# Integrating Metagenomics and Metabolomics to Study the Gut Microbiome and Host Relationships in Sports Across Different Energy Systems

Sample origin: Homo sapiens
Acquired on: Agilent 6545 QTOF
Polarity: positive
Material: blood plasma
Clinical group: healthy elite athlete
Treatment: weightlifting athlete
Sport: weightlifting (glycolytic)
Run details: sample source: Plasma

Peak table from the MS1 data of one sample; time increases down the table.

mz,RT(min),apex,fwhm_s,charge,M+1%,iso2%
464.283,7.98,4.8e3,4,1,24,-
334.123,7.98,3.8e3,5,-,-,-
500.304,7.98,2.3e3,3,-,-,-
147.081,7.98,1.9e3,6,-,-,-
77.039,7.98,1.9e3,17,-,-,-
487.228,7.98,1.8e3,3,-,-,-
105.070,7.98,1.1e3,11,-,-,-
107.049,7.99,5.6e3,5,1,16,-
71.940,7.99,3.6e3,5,-,-,-
318.079,7.99,3.2e3,5,-,-,-
384.275,7.99,2.5e3,5,-,-,-
295.063,7.99,2.3e3,5,-,-,-
205.123,7.99,1.8e3,5,-,-,-
261.080,7.99,1.5e3,4,-,-,-
223.133,8.03,7.0e3,4,-,-,-
211.169,8.03,2.5e3,8,-,-,-
149.060,8.03,1.4e3,15,-,-,-
177.128,8.03,1.2e3,7,-,-,-
95.086,8.04,2.3e3,10,-,-,-
228.196,8.04,1.9e3,12,-,-,-
613.302,8.04,1.6e3,4,-,-,-
250.178,8.06,4.3e3,10,1,29,-
830.197,8.06,1.3e3,6,-,-,-
118.943,8.06,1.2e3,6,-,-,-
173.096,8.08,1.7e3,4,-,-,-
175.148,8.08,1.5e3,8,-,-,-
340.249,8.09,6.7e3,4,1,33,-
193.159,8.09,1.8e3,7,-,-,-
299.237,8.09,1.7e3,5,-,-,-
109.102,8.11,3.0e3,13,-,-,-
195.102,8.14,1.8e3,5,-,-,-
261.056,8.14,1.2e3,4,-,-,-
279.094,8.18,6.4e3,6,1,23,-
225.043,8.18,3.6e3,5,-,-,-
223.063,8.18,3.1e3,6,-,-,-
262.217,8.19,1.8e3,4,-,-,-
599.287,8.21,1.4e3,4,1,41,-
77.039,8.23,4.7e3,5,-,-,-
97.008,8.23,1.4e3,16,-,-,-
330.264,8.24,5.7e3,4,1,20,-
513.339,8.24,2.9e3,11,1,18,-
115.943,8.24,1.2e3,6,-,-,-
140.068,8.26,1.3e3,17,-,-,-
225.196,8.28,3.6e3,4,-,-,-
72.946,8.28,1.9e3,154,-,-,-
718.281,8.28,1.6e3,7,-,-,-
299.138,8.29,1.6e3,7,-,-,-
430.317,8.31,3.7e3,4,-,-,-
601.266,8.31,1.7e3,4,-,-,-
468.272,8.31,1.6e3,4,-,-,-
225.149,8.31,1.3e3,5,-,-,-
84.937,8.31,1.1e3,13,-,-,-
448.306,8.32,3.2e3,4,-,-,-
251.184,8.32,1.5e3,4,-,-,-
243.006,8.32,1.3e3,13,-,-,-
288.290,8.32,1.3e3,6,-,-,-
341.284,8.34,1.6e3,5,-,-,-
829.571,8.34,1.5e3,10,-,-,-
85.945,8.36,2.4e3,16,-,-,-
616.252,8.36,1.4e3,4,1,64,-
249.222,8.39,3.7e3,10,-,-,-
1026.393,8.39,1.5e3,6,-,-,-
1026.519,8.39,1.2e3,8,-,-,-
250.224,8.41,1.6e3,6,-,-,-
273.111,8.44,3.0e3,5,1,21,-
305.048,8.44,2.7e3,4,-,-,-
321.091,8.44,2.4e3,3,-,-,-
386.290,8.44,1.4e3,6,-,-,-
205.122,8.44,1.2e3,5,-,-,-
118.097,8.44,1.1e3,29,-,-,-
105.070,8.46,1.2e3,4,-,-,-
644.401,8.47,1.4e3,6,-,-,-
366.264,8.49,3.0e3,7,-,-,-
285.290,8.49,1.6e3,4,-,-,-
107.085,8.51,1.1e3,7,-,-,-
981.392,8.52,1.3e3,12,-,-,-
365.277,8.54,3.3e3,4,1,32,-
288.337,8.54,2.7e3,4,-,-,-
981.614,8.54,2.6e3,11,-,-,-
981.949,8.54,2.1e3,7,-,-,-
357.280,8.54,1.8e3,9,-,-,-
283.191,8.54,1.5e3,4,-,-,-
883.757,8.54,1.4e3,7,-,-,-
330.266,8.56,2.6e3,4,-,-,-
981.504,8.56,2.0e3,7,3,177,-
982.064,8.56,1.8e3,7,-,-,-
883.658,8.56,1.7e3,6,-,-,-
1079.680,8.56,1.5e3,7,-,-,-
883.555,8.56,1.4e3,9,-,-,-
1063.297,8.56,1.3e3,7,-,-,-
981.726,8.57,3.8e3,9,-,-,-
301.286,8.57,2.5e3,4,-,-,-
1079.297,8.57,1.2e3,7,-,-,-
887.553,8.59,1.7e3,12,-,-,-
982.282,8.59,1.4e3,5,-,-,-
986.392,8.61,4.3e3,8,-,-,-
971.720,8.61,3.0e3,9,3,127,-
972.162,8.61,2.9e3,6,-,-,-
887.751,8.61,1.2e3,10,-,-,-
987.948,8.61,1.1e3,11,-,-,-
1093.862,8.61,1.1e3,6,-,-,-
1093.680,8.62,6.6e3,7,-,-,-
986.058,8.62,6.1e3,7,-,-,-
386.291,8.62,5.2e3,5,-,-,-
971.606,8.62,4.0e3,6,3,113,-
971.828,8.62,3.8e3,7,-,-,-
1092.801,8.62,3.8e3,10,1,102,-
985.833,8.62,2.8e3,10,3,212,-
1094.054,8.62,2.5e3,8,-,-,-
1093.932,8.62,2.0e3,10,-,-,-
1093.238,8.62,1.5e3,7,-,-,-
972.495,8.62,1.4e3,8,-,-,-
80.940,8.62,1.4e3,4,-,-,-
1079.432,8.62,1.3e3,8,-,-,-
887.962,8.62,1.3e3,6,-,-,-
983.829,8.62,1.1e3,4,-,-,-
887.651,8.62,1.1e3,8,-,-,-
881.753,8.64,4.3e3,7,2,74,-
985.604,8.64,2.0e3,7,3,263,-
552.329,8.64,1.9e3,5,-,-,-
881.553,8.64,1.9e3,4,-,-,-
416.214,8.64,1.8e3,12,-,-,-
1096.053,8.64,1.8e3,10,-,-,-
1014.394,8.64,1.6e3,10,-,-,-
471.270,8.64,1.5e3,6,-,-,-
117.935,8.64,1.4e3,27,-,-,-
982.389,8.64,1.4e3,13,-,-,-
980.546,8.64,1.4e3,7,-,-,-
984.255,8.64,1.3e3,6,-,-,-
887.449,8.64,1.2e3,9,-,-,-
1096.426,8.64,1.2e3,14,-,-,-
1063.545,8.64,1.2e3,8,-,-,-
982.722,8.64,1.1e3,7,-,-,-
980.390,8.65,8.2e3,7,-,-,-
1086.241,8.65,7.9e3,11,-,-,-
882.053,8.65,5.4e3,7,-,-,-
979.779,8.65,4.3e3,6,3,93,-
585.272,8.65,3.4e3,6,1,49,-
965.546,8.65,2.9e3,10,-,-,-
869.247,8.65,2.8e3,9,-,-,-
1089.056,8.65,2.6e3,11,2,86,-
1080.423,8.65,2.3e3,7,-,-,-
982.606,8.65,2.3e3,6,-,-,-
1080.551,8.65,2.2e3,7,-,-,-
1089.309,8.65,2.2e3,10,-,-,-
882.455,8.65,2.1e3,5,-,-,-
985.716,8.65,2.1e3,11,-,-,-
1089.696,8.65,2.0e3,8,-,-,-
882.354,8.65,2.0e3,5,-,-,-
1014.523,8.65,2.0e3,7,-,-,-
1080.676,8.65,1.8e3,11,-,-,-
1080.294,8.65,1.7e3,11,2,120,-
1000.391,8.65,1.6e3,11,-,-,-
1084.048,8.65,1.4e3,5,-,-,-
1083.677,8.65,1.4e3,8,-,-,-
1089.805,8.65,1.3e3,11,1,82,-
1000.735,8.65,1.2e3,12,-,-,-
968.613,8.65,1.2e3,10,-,-,-
702.343,8.65,1.1e3,10,1,54,-
1086.110,8.67,8.0e3,9,-,-,-
965.272,8.67,7.5e3,8,3,261,-
979.388,8.67,5.8e3,7,2,71,-
1086.610,8.67,5.2e3,11,1,20,-
881.854,8.67,3.9e3,9,-,-,-
868.946,8.67,3.1e3,6,2,89,-
1092.674,8.67,2.9e3,7,-,-,-
1092.543,8.67,2.6e3,8,-,-,-
980.220,8.67,2.5e3,8,-,-,-
971.488,8.67,2.3e3,13,-,-,-
965.881,8.67,2.3e3,6,2,100,-
1088.928,8.67,2.0e3,8,2,136,-
1088.678,8.67,2.0e3,9,2,107,-
868.845,8.67,2.0e3,6,2,144,-
1089.681,8.67,1.9e3,11,-,-,-
1000.507,8.67,1.8e3,5,-,-,-
982.285,8.67,1.6e3,7,-,-,-
288.156,8.67,1.6e3,9,-,-,-
1083.807,8.67,1.5e3,6,-,-,-
1050.037,8.67,1.5e3,8,2,90,-
966.213,8.67,1.3e3,6,-,-,-
982.492,8.67,1.3e3,7,-,-,-
968.389,8.67,1.3e3,7,-,-,-
1089.569,8.67,1.3e3,10,-,-,-
985.489,8.67,1.2e3,7,2,96,-
1081.048,8.67,1.2e3,11,-,-,-
1096.553,8.67,1.1e3,9,-,-,-
981.284,8.67,1.1e3,12,-,-,-
881.954,8.69,6.1e3,7,-,-,-
1092.929,8.69,5.3e3,12,-,-,-
965.160,8.69,4.4e3,6,1,80,-
882.154,8.69,2.8e3,9,-,-,-
965.769,8.69,2.8e3,9,2,85,-
1085.554,8.69,2.4e3,5,-,-,-
1073.049,8.69,2.1e3,11,-,-,-
1050.289,8.69,1.9e3,8,-,-,-
1050.163,8.69,1.6e3,9,-,-,-
966.109,8.69,1.6e3,8,-,-,-
1050.412,8.69,1.6e3,7,-,-,-
984.380,8.69,1.5e3,10,-,-,-
1092.415,8.69,1.2e3,7,-,-,-
1094.177,8.69,1.1e3,7,-,-,-
1073.424,8.70,8.0e3,8,2,65,-
373.274,8.70,4.6e3,3,-,-,-
869.047,8.70,3.7e3,8,-,-,-
106.086,8.70,3.5e3,4,-,-,-
1074.049,8.70,3.5e3,9,-,-,-
869.142,8.70,3.0e3,8,-,-,-
954.599,8.70,2.1e3,7,3,93,-
1088.803,8.70,1.8e3,10,-,-,-
538.351,8.70,1.8e3,4,-,-,-
954.047,8.70,1.6e3,7,3,209,-
971.374,8.70,1.4e3,8,-,-,-
1096.306,8.70,1.4e3,15,-,-,-
971.263,8.70,1.1e3,6,-,-,-
355.263,8.72,7.5e3,4,-,-,-
1086.861,8.72,2.1e3,13,-,-,-
93.984,8.72,1.5e3,12,-,-,-
426.321,8.72,1.4e3,5,-,-,-
1073.298,8.74,5.7e3,9,2,99,-
1073.174,8.74,4.0e3,9,2,151,-
954.269,8.74,2.6e3,8,-,-,-
954.156,8.74,2.5e3,10,3,109,-
244.263,8.74,1.9e3,7,-,-,-
1094.304,8.74,1.3e3,14,-,-,-
236.238,8.75,2.9e3,4,-,-,-
102.055,8.75,1.7e3,14,-,-,-
967.049,8.77,2.0e3,10,-,-,-
966.501,8.79,3.6e3,10,-,-,-
966.947,8.79,1.6e3,5,-,-,-
121.040,8.80,4.1e3,5,-,-,-
93.034,8.80,3.9e3,5,-,-,-
1087.619,8.80,1.7e3,9,3,187,-
1087.237,8.80,1.6e3,19,2,96,-
1090.183,8.80,1.1e3,8,-,-,-
966.723,8.82,2.6e3,8,-,-,-
966.274,8.82,2.1e3,9,3,100,-
1087.497,8.82,2.0e3,8,-,-,-
87.924,8.82,1.6e3,28,-,-,-
1071.362,8.82,1.4e3,11,-,-,-
1089.439,8.82,1.3e3,7,-,-,-
1087.687,8.84,5.9e3,9,-,-,-
1087.812,8.84,4.6e3,10,-,-,-
200.238,8.84,2.3e3,4,-,-,-
102.091,8.84,2.0e3,21,-,-,-
1087.366,8.84,1.9e3,11,-,-,-
128.951,8.84,1.4e3,13,-,-,-
1071.304,8.85,8.3e3,11,-,-,-
1071.429,8.85,7.3e3,10,-,-,-
1071.054,8.85,7.2e3,9,2,86,-
1071.682,8.85,5.4e3,10,-,-,-
1071.804,8.85,3.8e3,4,-,-,-
952.275,8.85,2.3e3,5,-,-,-
207.175,8.85,2.2e3,8,-,-,-
1071.245,8.85,1.6e3,6,-,-,-
1086.483,8.85,1.5e3,9,-,-,-
1071.609,8.85,1.2e3,8,-,-,-
472.304,8.87,7.7e3,3,1,31,-
1070.929,8.87,3.0e3,11,1,85,-
165.164,8.87,2.4e3,4,-,-,-
1087.929,8.87,1.9e3,16,-,-,-
952.385,8.87,1.7e3,8,-,-,-
451.325,8.87,1.5e3,4,-,-,-
121.101,8.87,1.4e3,13,-,-,-
504.241,8.87,1.3e3,5,-,-,-
123.117,8.87,1.3e3,15,-,-,-
1071.487,8.87,1.2e3,11,-,-,-
189.164,8.87,1.2e3,4,-,-,-
952.715,8.87,1.2e3,12,-,-,-
95.085,8.87,1.1e3,12,-,-,-
358.229,8.89,4.3e3,3,-,-,-
450.321,8.89,2.9e3,5,-,-,-
201.162,8.89,1.8e3,5,-,-,-
1058.677,8.89,1.8e3,6,-,-,-
1070.802,8.89,1.5e3,14,-,-,-
109.101,8.89,1.5e3,28,-,-,-
585.375,8.89,1.4e3,27,-,-,-
1058.798,8.89,1.4e3,9,-,-,-
324.244,8.90,3.9e3,4,-,-,-
1080.918,8.90,1.2e3,7,-,-,-
107.049,8.92,3.2e3,24,-,-,-
332.297,8.92,2.5e3,4,-,-,-
965.497,8.92,2.2e3,5,-,-,-
107.086,8.92,1.7e3,12,-,-,-
121.072,8.92,1.5e3,136,-,-,-
1058.551,8.92,1.5e3,11,2,91,-
135.080,8.92,1.3e3,8,-,-,-
223.006,8.92,1.2e3,6,-,-,-
1082.938,8.92,1.2e3,9,-,-,-
235.005,8.94,2.9e3,6,-,-,-
270.280,8.94,2.1e3,4,-,-,-
250.029,8.94,1.5e3,6,-,-,-
1058.425,8.94,1.2e3,14,-,-,-
209.154,8.95,3.4e3,4,-,-,-
338.343,8.95,1.1e3,24,-,-,-
288.256,8.97,3.0e3,7,-,-,-
1067.056,8.97,2.4e3,9,-,-,-
1067.307,8.97,2.1e3,5,-,-,-
1066.932,8.97,1.9e3,13,-,-,-
1083.060,8.97,1.4e3,14,-,-,-
55.935,8.98,2.4e3,16,-,-,-
1067.177,8.98,1.5e3,12,-,-,-
1067.431,8.98,1.2e3,7,-,-,-
206.917,8.98,1.1e3,14,-,-,-
272.259,9.00,2.5e3,4,-,-,-
1083.189,9.02,1.5e3,10,-,-,-
366.264,9.02,1.2e3,4,-,-,-
214.254,9.03,4.0e3,7,-,-,-
242.285,9.03,1.2e3,3,-,-,-
1066.811,9.05,1.5e3,17,-,-,-
412.306,9.07,3.1e3,5,-,-,-
222.112,9.08,1.6e3,10,-,-,-
180.102,9.10,3.7e3,4,-,-,-
432.311,9.12,8.0e3,4,-,-,-
450.321,9.12,5.8e3,5,-,-,-
597.365,9.12,3.7e3,4,1,35,-
965.499,9.12,1.2e3,11,-,-,-
75.974,9.15,1.8e3,5,-,-,-
106.086,9.17,4.9e3,7,-,-,-
392.280,9.17,4.6e3,4,-,-,-
332.297,9.17,2.9e3,4,-,-,-
286.275,9.17,2.5e3,8,-,-,-
616.177,9.17,1.2e3,5,-,-,-
463.232,9.18,3.6e3,4,-,-,-
268.263,9.18,2.0e3,7,-,-,-
289.325,9.20,7.0e3,6,-,-,-
388.306,9.20,6.0e3,4,-,-,-
251.128,9.22,4.2e3,4,-,-,-
153.055,9.22,3.4e3,3,-,-,-
285.207,9.22,3.2e3,4,-,-,-
1085.928,9.22,2.0e3,5,-,-,-
389.269,9.22,1.1e3,4,-,-,-
262.254,9.23,7.8e3,4,1,21,-
378.241,9.23,4.7e3,4,1,20,-
1086.423,9.23,1.2e3,6,-,-,-
286.144,9.27,6.0e3,4,-,-,-
237.112,9.27,4.4e3,5,-,-,-
255.123,9.27,3.2e3,4,-,-,-
311.186,9.27,2.8e3,4,-,-,-
174.992,9.28,1.8e3,4,-,-,-
350.986,9.28,1.7e3,4,-,-,-
333.169,9.28,1.7e3,6,-,-,-
304.285,9.30,4.0e3,5,-,-,-
271.242,9.30,2.2e3,3,-,-,-
305.287,9.30,1.8e3,3,-,-,-
316.285,9.31,2.1e3,7,-,-,-
93.070,9.31,1.2e3,8,-,-,-
102.055,9.31,1.1e3,44,-,-,-
540.367,9.33,2.5e3,7,1,42,-
229.123,9.33,1.3e3,5,-,-,-
458.349,9.36,7.0e3,4,-,-,-
316.249,9.36,5.1e3,4,-,-,-
415.212,9.41,2.7e3,3,-,-,-
1023.474,9.43,3.0e3,8,1,25,-
1086.874,9.43,2.4e3,6,-,-,-
119.087,9.43,1.7e3,9,-,-,-
57.935,9.43,1.4e3,14,-,-,-
966.390,9.43,1.3e3,9,3,93,-
959.282,9.43,1.2e3,11,-,-,-
1088.751,9.43,1.2e3,13,-,-,-
1087.191,9.45,6.5e3,7,1,22,-
1087.129,9.45,5.1e3,7,-,-,-
1087.066,9.45,4.8e3,8,-,-,-
1023.181,9.45,3.7e3,9,-,-,-
1087.002,9.45,3.5e3,9,-,-,-
1023.417,9.45,3.1e3,10,-,-,-
1023.239,9.45,2.8e3,9,-,-,-
1023.065,9.45,2.1e3,10,-,-,-
1023.538,9.45,2.1e3,9,-,-,-
1023.593,9.45,2.1e3,13,-,-,-
1086.069,9.45,1.9e3,10,-,-,-
1023.123,9.45,1.8e3,12,-,-,-
1080.816,9.45,1.5e3,11,-,-,-
966.340,9.45,1.5e3,6,3,105,-
416.215,9.45,1.4e3,10,-,-,-
1016.293,9.45,1.3e3,9,-,-,-
1090.497,9.45,1.3e3,13,-,-,-
1088.560,9.45,1.3e3,8,-,-,-
179.094,9.45,1.2e3,5,-,-,-
140.069,9.45,1.2e3,7,-,-,-
1079.125,9.46,8.0e3,8,-,-,-
1079.061,9.46,7.1e3,6,1,12,-
1079.311,9.46,6.8e3,8,1,14,-
1023.361,9.46,3.7e3,10,-,-,-
1023.298,9.46,3.5e3,11,-,-,-
1023.171,9.46,3.0e3,6,-,-,-
1015.707,9.46,3.0e3,13,-,-,-
1086.938,9.46,2.8e3,6,2,126,-
1015.593,9.46,2.7e3,5,-,-,-
1015.477,9.46,2.3e3,9,3,168,-
277.253,9.46,2.3e3,14,-,-,-
1078.874,9.46,1.9e3,15,-,-,-
959.496,9.46,1.9e3,6,-,-,-
1016.236,9.46,1.7e3,11,-,-,-
1088.623,9.46,1.6e3,11,-,-,-
1070.944,9.46,1.4e3,4,-,-,-
1078.815,9.46,1.3e3,13,-,-,-
1090.570,9.46,1.3e3,5,-,-,-
1024.770,9.46,1.3e3,7,-,-,-
966.284,9.46,1.3e3,7,-,-,-
966.848,9.46,1.3e3,7,-,-,-
